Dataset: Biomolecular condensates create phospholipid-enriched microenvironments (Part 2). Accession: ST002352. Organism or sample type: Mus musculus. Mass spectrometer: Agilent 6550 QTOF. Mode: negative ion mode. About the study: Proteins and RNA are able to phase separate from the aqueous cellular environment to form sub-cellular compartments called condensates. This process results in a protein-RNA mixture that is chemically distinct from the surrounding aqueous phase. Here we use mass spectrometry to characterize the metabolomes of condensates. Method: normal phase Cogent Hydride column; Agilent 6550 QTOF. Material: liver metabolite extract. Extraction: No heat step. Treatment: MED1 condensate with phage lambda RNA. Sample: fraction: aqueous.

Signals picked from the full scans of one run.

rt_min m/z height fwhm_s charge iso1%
9.47 1043.026 1.1e4 4 - -
9.47 269.080 1.0e4 4 - -
9.47 177.936 8.3e3 18 - -
9.49 202.946 1.7e4 29 - -
9.49 196.904 1.5e4 31 - -
9.49 259.130 1.3e4 5 - -
9.49 424.988 1.2e4 9 - -
9.49 734.969 1.2e4 9 - -
9.49 227.041 1.2e4 31 - -
9.49 719.002 1.1e4 8 - -
9.49 268.995 8.3e3 21 - -
9.51 244.988 2.4e4 69 - -
9.51 304.064 2.2e4 8 - -
9.51 732.974 1.4e4 10 - -
9.51 426.988 1.2e4 11 - -
9.51 717.001 1.2e4 9 - -
9.51 302.008 1.0e4 10 - -
9.51 146.989 1.0e4 24 - -
9.51 374.899 1.0e4 21 - -
9.51 636.039 9.0e3 21 - -
9.52 368.992 3.3e4 15 - -
9.52 370.986 1.8e4 17 - -
9.52 604.063 1.3e4 28 - -
9.52 165.020 1.3e4 26 - -
9.54 154.949 4.3e4 71 - -
9.54 234.993 1.7e4 14 - -
9.54 661.064 1.2e4 14 - -
9.54 296.923 1.1e4 19 - -
9.54 643.024 8.9e3 18 - -
9.56 283.264 3.6e4 99 - -
9.56 220.989 2.2e4 45 - -
9.56 247.058 2.2e4 13 - -
9.56 338.008 1.9e4 19 - -
9.56 607.133 1.8e4 30 - -
9.56 272.925 1.2e4 27 - -
9.56 320.991 1.2e4 17 - -
9.57 542.951 3.5e4 13 - -
9.57 330.094 2.0e4 7 - -
9.57 544.948 2.0e4 12 - -
9.57 632.088 1.7e4 16 - -
9.57 572.077 1.4e4 7 - -
9.57 136.992 1.2e4 30 - -
9.57 435.083 1.2e4 31 - -
9.59 235.046 3.2e4 8 - -
9.59 173.958 3.2e4 31 - -
9.59 306.963 2.4e4 41 - -
9.59 331.072 2.3e4 6 - -
9.59 176.057 2.2e4 31 - -
9.59 258.922 2.0e4 12 - -
9.59 306.908 2.0e4 14 - -
9.59 260.957 1.9e4 40 - -
9.59 373.009 1.8e4 32 - -
9.59 370.061 1.6e4 29 - -
9.59 272.884 1.4e4 28 - -
9.59 259.003 1.2e4 31 - -
9.59 562.919 1.2e4 7 - -
9.59 413.019 1.1e4 26 - -
9.61 350.915 3.7e4 12 - -
9.61 255.233 3.2e4 95 - -
9.61 352.858 2.2e4 10 - -
9.61 117.928 2.2e4 46 - -
9.61 335.902 1.6e4 9 - -
9.61 324.918 1.5e4 30 - -
9.61 235.923 1.4e4 30 - -
9.61 473.023 1.2e4 24 - -
9.61 195.051 1.1e4 26 - -
9.62 333.037 3.1e4 31 - -
9.62 243.089 2.8e4 6 - -
9.62 430.835 2.5e4 9 - -
9.62 474.842 1.5e4 5 - -
9.62 396.866 1.4e4 5 - -
9.62 208.935 1.3e4 6 - -
9.62 412.826 1.2e4 5 - -
9.62 192.912 1.2e4 27 - -
9.64 157.062 3.2e4 10 - -
9.64 247.941 2.9e4 43 - -
9.64 313.065 2.8e4 12 - -
9.64 157.007 2.6e4 4 - -
9.64 61.988 2.4e4 62 - -
9.64 180.990 1.5e4 39 - -
9.66 447.029 1.6e4 27 - -
9.69 513.115 4.5e4 6 - -
9.71 348.087 3.0e4 7 - -
9.74 365.065 4.5e4 12 - -
9.74 274.077 2.3e4 12 - -
9.77 205.036 3.6e4 7 - -
9.79 288.066 3.0e4 8 - -
9.80 366.044 4.5e4 8 - -
9.82 635.142 3.2e4 10 - -
9.82 189.041 2.2e4 4 - -
9.84 39.004 1.4e4 4 - -
9.85 328.058 2.4e4 8 - -
9.85 160.025 1.9e4 6 - -
9.85 156.004 1.8e4 7 - -
9.85 264.074 1.8e4 5 - -
9.85 244.987 1.7e4 7 - -
9.85 488.029 1.7e4 4 - -
9.87 294.993 4.4e4 7 - -
9.87 173.006 3.5e4 7 - -
9.87 293.892 3.3e4 7 - -
9.87 294.890 2.9e4 6 - -
9.87 250.988 2.6e4 4 - -
9.87 336.050 2.6e4 6 - -
9.87 311.902 2.4e4 5 - -
9.87 361.002 2.1e4 6 - -
9.87 321.039 2.1e4 5 - -
9.87 348.007 1.9e4 6 - -
9.87 340.044 1.9e4 5 - -
9.89 359.040 2.9e4 5 - -
9.89 176.936 2.9e4 12 - -
9.89 502.929 2.6e4 4 - -
9.89 322.035 1.7e4 4 - -
9.89 249.978 1.7e4 6 - -
9.92 252.915 4.0e4 13 - -
9.92 636.120 2.9e4 4 - -
9.94 102.056 4.5e4 7 - -
9.95 447.036 2.6e4 7 - -
9.97 294.092 4.5e4 10 - -
9.97 621.133 4.5e4 6 - -
9.97 289.278 4.2e4 7 - -
9.97 169.018 4.1e4 117 - -
9.97 271.057 3.2e4 5 - -
9.97 435.068 2.9e4 4 - -
9.97 313.065 2.8e4 8 - -
9.97 195.906 2.1e4 10 - -
9.99 123.044 3.2e4 8 - -
9.99 175.938 2.1e4 11 - -
10.00 104.035 3.0e4 4 - -
10.04 604.176 3.0e4 9 - -
10.05 638.109 3.4e4 8 - -
10.05 144.546 2.6e4 5 - -
10.10 202.120 3.7e4 9 - -
10.10 272.089 3.5e4 11 - -
10.10 328.054 2.7e4 10 - -
10.14 288.122 4.5e4 5 - -
10.15 634.127 4.0e4 5 - -
10.15 314.996 3.9e4 5 - -
10.17 203.068 3.4e4 4 - -
10.17 184.028 3.0e4 5 - -
10.19 252.915 2.7e4 5 - -
10.19 190.036 2.5e4 4 - -
10.19 186.974 2.4e4 5 - -
10.20 233.925 2.8e4 6 - -
10.20 310.902 2.5e4 5 - -
10.20 316.044 2.4e4 4 - -
10.22 234.922 2.7e4 5 - -
10.23 418.965 3.3e4 5 - -
10.25 329.038 3.3e4 7 - -
10.28 605.156 4.5e4 7 - -
10.28 639.093 3.7e4 5 - -
10.38 579.027 3.3e4 5 - -
10.60 60.017 2.9e4 7 - -
10.63 335.047 3.4e4 5 - -
10.63 145.540 3.3e4 7 - -
10.63 100.934 3.2e4 7 - -
10.63 340.001 2.7e4 4 - -
10.66 238.094 3.7e4 4 - -
10.86 622.126 4.0e4 12 - -
10.88 915.216 3.0e4 7 - -
10.91 238.892 3.6e4 26 - -
10.93 290.227 2.8e4 8 - -
11.03 145.541 4.0e4 7 - -
11.03 159.114 3.6e4 23 - -
11.04 203.104 4.3e4 66 - -
11.14 238.892 4.1e4 9 - -
11.16 445.033 4.5e4 10 - -
11.19 289.036 3.8e4 5 - -
11.38 477.076 3.6e4 6 - -
11.39 130.944 4.2e4 33 - -
11.41 145.540 3.3e4 22 - -
11.43 100.934 2.7e4 13 - -
11.44 141.067 3.6e4 4 - -
11.57 431.017 4.3e4 12 - -
11.57 335.047 3.2e4 18 - -
11.67 158.993 3.8e4 44 - -
11.67 299.912 2.4e4 5 - -
11.69 144.991 2.7e4 35 - -
11.71 192.962 4.2e4 27 - -
11.71 141.017 3.8e4 8 - -
11.71 179.945 2.7e4 17 - -
11.72 292.942 3.3e4 10 - -
11.72 99.972 2.4e4 16 - -
11.74 224.948 2.5e4 30 - -
11.74 226.944 2.5e4 22 - -
11.76 244.954 3.3e4 12 - -
11.79 442.810 3.3e4 15 - -
11.79 404.847 2.7e4 11 - -
11.79 406.842 2.2e4 5 - -
11.81 440.814 2.0e4 14 - -
11.81 246.947 1.8e4 16 - -
11.82 102.975 3.2e4 17 - -
11.82 426.851 2.4e4 13 - -
11.82 263.909 2.2e4 12 - -
11.82 522.783 1.9e4 8 - -
11.82 158.935 1.9e4 9 - -
11.82 563.798 1.8e4 13 - -
11.84 321.881 4.2e4 18 - -
11.84 380.848 4.1e4 20 - -
11.84 323.876 2.0e4 12 - -
11.84 283.264 2.0e4 19 - -
11.84 724.740 1.8e4 9 - -
11.86 424.855 3.7e4 19 - -
11.86 562.799 3.0e4 19 - -
11.86 624.762 1.9e4 14 - -
11.86 644.768 1.7e4 11 - -
11.87 260.914 4.3e4 25 - -
11.87 378.852 3.4e4 27 - -
11.87 298.879 2.5e4 19 - -
11.87 346.878 1.8e4 14 - -
11.87 518.791 1.6e4 10 - -
11.87 742.750 1.4e4 6 - -
11.87 255.233 1.4e4 6 - -
11.89 119.035 1.7e4 11 - -
11.89 592.966 1.5e4 8 - -
11.90 241.907 2.6e4 22 - -
11.92 913.212 3.1e4 42 - -
11.92 422.860 2.2e4 14 - -
11.94 642.772 2.2e4 14 - -
11.94 239.911 1.6e4 8 - -
11.96 622.766 2.1e4 15 - -
11.96 640.776 1.8e4 9 - -
11.97 376.856 3.2e4 27 - -
11.97 275.125 2.5e4 4 - -
11.99 480.831 4.1e4 26 1 48
12.02 285.915 2.7e4 24 - -
12.04 344.882 3.3e4 30 - -
12.04 283.918 2.6e4 25 - -
12.05 154.063 3.5e4 7 - -
12.07 282.919 3.8e4 36 - -
12.17 342.886 4.5e4 33 - -
12.19 144.975 4.5e4 68 - -
12.19 431.017 2.1e4 6 - -
12.20 162.984 2.6e4 40 - -
12.32 142.980 3.3e4 71 - -
12.32 417.069 2.4e4 24 - -
12.32 85.008 2.1e4 19 - -
12.44 415.063 4.2e4 73 - -
12.45 222.953 2.6e4 25 - -
12.50 130.945 3.2e4 86 - -
12.68 392.011 3.4e4 89 - -
12.87 203.104 2.4e4 9 - -
13.01 370.063 3.1e4 111 - -
13.23 352.053 3.9e4 186 - -
13.53 130.945 2.6e4 7 - -
13.78 203.104 2.5e4 7 - -
13.89 123.044 2.8e4 33 - -
14.47 123.044 2.8e4 21 - -
14.50 174.953 2.5e4 9 - -
14.68 194.906 4.2e4 289 - -
14.90 340.001 4.4e4 368 - -
14.93 123.044 2.8e4 5 - -
15.18 203.104 2.6e4 7 - -
15.28 273.590 3.3e4 5 - -
15.28 840.277 2.9e4 6 - -
15.61 123.043 2.9e4 22 - -
15.63 595.019 3.4e4 190 - -
15.79 203.104 2.8e4 18 - -
16.36 123.044 3.0e4 35 - -
16.64 288.951 3.3e4 275 - -
16.80 607.132 4.1e4 325 - -
17.20 391.009 2.5e4 6 - -
17.43 381.906 2.7e4 7 - -
17.48 333.040 2.5e4 17 - -
17.50 200.990 2.3e4 5 - -
17.68 347.002 3.1e4 28 - -
17.70 637.089 4.4e4 41 - -
18.21 588.854 2.8e4 44 - -
18.54 203.104 2.4e4 10 - -
18.55 485.880 2.6e4 11 - -
18.98 357.029 2.9e4 54 - -
19.04 76.970 3.5e4 512 - -
19.05 289.615 2.4e4 9 - -
19.07 198.955 2.6e4 14 - -
19.35 173.958 2.8e4 27 - -
19.41 145.540 2.9e4 130 - -
19.43 289.424 3.8e4 8 - -
19.43 123.013 3.2e4 421 - -
19.70 174.955 2.6e4 16 - -
19.88 174.956 2.4e4 7 - -
20.18 194.906 2.6e4 40 - -
20.42 491.045 3.4e4 168 - -
20.54 340.001 2.4e4 9 - -
20.74 289.515 2.8e4 9 - -
20.84 340.001 2.4e4 13 - -
21.07 156.003 2.6e4 13 - -
21.27 145.540 2.3e4 31 - -
21.45 156.003 2.6e4 17 - -
21.71 194.906 2.9e4 174 - -
22.76 294.890 2.8e4 144 - -
22.76 563.858 2.6e4 93 - -
22.79 410.884 1.4e4 83 - -
22.79 646.829 1.3e4 69 - -
22.79 751.802 1.3e4 66 - -
22.81 365.930 3.8e4 158 - -
22.81 293.892 3.4e4 156 - -
22.81 770.807 2.1e4 74 - -
22.81 441.382 1.2e4 60 - -
22.82 383.904 2.6e4 103 - -
22.82 709.836 2.0e4 89 - -
22.82 479.872 1.8e4 68 - -
22.82 552.863 1.6e4 65 2 107
22.82 605.348 1.5e4 69 - -
22.82 583.848 1.2e4 38 - -
22.82 414.879 1.2e4 60 - -
22.82 443.873 1.2e4 64 - -
22.82 96.977 1.1e4 79 - -
22.82 704.846 1.1e4 70 - -
22.84 453.892 3.3e4 115 - -
22.84 649.824 2.1e4 81 1 61
22.84 449.386 1.6e4 78 - -
22.84 668.831 1.5e4 73 - -
22.86 427.883 2.4e4 72 2 64
22.86 395.871 1.8e4 29 - -
22.86 531.860 1.4e4 62 - -
22.86 592.850 1.4e4 60 - -
22.86 426.884 1.4e4 5 - -
22.86 426.907 1.2e4 5 - -
22.86 582.849 1.0e4 31 - -
22.87 409.937 2.1e4 105 - -
22.87 339.899 1.8e4 80 - -
22.87 492.369 1.6e4 59 - -
22.87 612.855 1.3e4 70 - -
22.87 418.878 1.3e4 62 - -
22.87 404.907 1.2e4 79 - -
22.87 689.836 1.0e4 59 - -
22.87 615.849 9.6e3 23 - -
22.89 694.827 2.6e4 94 1 56
22.89 553.863 1.7e4 72 2 67
22.89 542.855 1.6e4 73 - -
22.89 465.873 1.6e4 71 - -
22.89 569.849 1.5e4 76 - -
22.89 197.958 1.4e4 85 - -
22.89 388.894 1.1e4 56 - -
22.89 502.883 1.0e4 60 - -
22.89 467.870 9.4e3 35 - -
22.89 917.786 9.2e3 32 - -
22.89 873.783 8.1e3 17 - -
22.91 666.832 4.1e4 128 - -
22.91 648.823 3.9e4 123 - -
22.91 363.933 3.7e4 158 - -
22.91 232.980 3.4e4 159 - -
22.91 690.834 3.0e4 106 - -
22.91 606.862 2.3e4 96 1 44
22.91 278.929 2.2e4 117 - -
22.91 546.847 2.1e4 80 - -
22.91 794.807 2.1e4 82 - -
22.91 501.374 2.0e4 72 2 93
22.91 496.902 1.9e4 95 - -
22.91 479.370 1.8e4 65 - -
22.91 559.865 1.7e4 72 - -
22.91 557.865 1.5e4 80 - -
22.91 397.917 1.3e4 16 - -
22.91 679.848 1.3e4 74 - -
22.91 812.811 1.3e4 67 - -
22.91 663.839 1.3e4 67 - -
22.91 596.843 1.2e4 37 - -
22.91 450.386 1.0e4 29 - -
22.91 90.986 1.0e4 64 - -
22.91 354.909 9.8e3 40 - -
22.91 545.356 9.4e3 26 - -
22.91 235.923 8.6e3 29 - -
22.91 750.806 8.5e3 22 - -
22.91 761.809 8.1e3 26 - -
22.91 644.336 7.8e3 10 - -
22.92 248.939 3.3e4 124 - -
22.92 375.903 2.2e4 91 - -
22.92 425.912 1.8e4 99 - -
22.92 375.396 1.7e4 74 - -
22.92 440.382 1.7e4 75 - -
22.92 680.846 1.7e4 79 1 52
22.92 492.869 1.5e4 74 - -
22.92 531.358 1.3e4 54 - -
22.92 771.806 1.3e4 66 - -
22.92 661.839 1.2e4 62 - -
22.92 428.885 1.1e4 35 - -
22.92 615.886 1.1e4 25 - -
22.92 709.323 1.1e4 38 - -
22.92 717.827 1.0e4 53 - -
22.92 595.845 1.0e4 35 - -
22.92 669.833 9.0e3 31 - -
22.92 572.865 7.5e3 6 - -
22.94 601.872 4.1e4 127 - -
22.94 353.910 2.3e4 101 - -
22.94 466.870 2.3e4 85 - -
22.94 456.888 2.1e4 87 - -
22.94 708.836 1.7e4 82 - -
22.94 410.935 1.3e4 84 - -
22.94 261.919 1.2e4 64 - -
22.94 502.373 1.1e4 51 - -
22.94 470.867 1.1e4 21 - -
22.94 530.875 1.0e4 75 - -
22.94 470.367 9.1e3 24 - -
22.94 658.335 8.8e3 25 2 107
22.94 760.810 8.5e3 31 - -
22.94 467.908 7.6e3 12 - -
22.95 285.989 2.8e4 83 - -
22.95 366.928 2.6e4 121 - -
22.95 188.972 2.4e4 122 - -
22.95 438.882 1.6e4 76 - -
22.95 511.913 1.6e4 93 - -
